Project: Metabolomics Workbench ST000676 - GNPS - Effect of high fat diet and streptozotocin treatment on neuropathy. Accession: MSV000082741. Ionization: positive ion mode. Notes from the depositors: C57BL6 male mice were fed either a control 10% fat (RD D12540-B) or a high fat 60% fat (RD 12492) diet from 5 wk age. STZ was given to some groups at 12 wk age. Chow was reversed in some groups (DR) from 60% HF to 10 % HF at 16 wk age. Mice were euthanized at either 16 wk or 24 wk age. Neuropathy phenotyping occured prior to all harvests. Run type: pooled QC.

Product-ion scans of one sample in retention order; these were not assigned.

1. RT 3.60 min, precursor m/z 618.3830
top:
618.3822
mid:
88.1114
low:
531.2952 / 600.4738 / 531.2719 / 161.1259

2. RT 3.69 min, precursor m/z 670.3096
top:
653.2814
mid:
670.3117 / 597.2209
low:
541.1565

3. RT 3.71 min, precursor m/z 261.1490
top:
141.0053
high:
140.0035 / 98.9772 / 159.0343 / 99.9806 / 160.0378
mid:
200.0660 / 141.0424 / 158.9909
low:
201.0684

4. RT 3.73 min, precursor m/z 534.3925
top:
534.3995
high:
88.1130
mid:
144.1062
low:
143.1234 / 517.3294 / 481.3676 / 87.0650

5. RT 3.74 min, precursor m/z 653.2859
top:
653.2795
high:
636.3271
mid:
597.2173 / 580.2666
low:
541.1506 / 524.2037 / 541.1818 / 329.0944 / 523.2059 / 468.1381 / 413.2777 / 352.9988 / 579.2598

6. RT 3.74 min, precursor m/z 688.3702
top:
392.2885 / 393.2896 / 671.3333 / 551.2767
high:
431.2356 / 671.3562 / 431.2141
mid:
391.2882 / 281.1596 / 149.0192 / 149.0297
low:
279.1473 / 167.0277

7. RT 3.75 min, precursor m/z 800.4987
top:
800.5048
mid:
391.2891 / 782.5564 / 393.3035 / 393.2818 / 280.1652
low:
392.2899 / 392.2712 / 59.0622 / 149.0236 / 184.0709 / 392.3094 / 391.2556 / 149.0173 / 184.0802 / 168.0407 / 167.0264 / 150.0272

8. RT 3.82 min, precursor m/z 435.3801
top:
435.3848
mid:
417.3801 / 417.3547
low:
59.0613 / 418.2705 / 377.1268 / 374.9345 / 314.9969 / 399.3743 / 157.0879 / 88.1087 / 418.1625 / 177.1081 / 391.2908 / 259.1684 / 201.1616 / 301.1312 / 192.1809

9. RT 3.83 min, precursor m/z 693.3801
top:
414.2712 / 415.2720 / 413.2649
high:
302.1418 / 301.1432
mid:
303.1437 / 633.2930
low:
578.5305 / 302.1694 / 415.3112 / 657.3990 / 59.0621 / 520.3794 / 414.2393 / 347.2484 / 633.4457 / 414.3047

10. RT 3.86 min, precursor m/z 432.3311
top:
415.2137
high:
432.3347 / 119.0855 / 355.2860
mid:
135.0809 / 159.0651 / 281.1387
low:
415.3406 / 133.0846 / 147.0658 / 107.0886 / 415.2705 / 129.0573

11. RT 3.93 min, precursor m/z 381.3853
top:
102.1291
high:
103.1307
mid:
364.3240 / 185.0978 / 149.0206
low:
280.1071 / 321.0216 / 363.3252 / 103.0860 / 205.0796 / 172.9433 / 260.9569 / 157.0978 / 336.3208 / 336.3415 / 323.2191 / 60.0872 / 280.0929

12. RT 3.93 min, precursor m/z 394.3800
top:
394.3807 / 59.0623 / 151.0282
high:
150.0261 / 149.0219
mid:
152.0297 / 377.3303 / 169.0466 / 282.1624
low:
167.0265 / 281.1711 / 169.0328 / 376.3233 / 349.3358 / 72.0851 / 195.1203 / 170.0377 / 71.0885
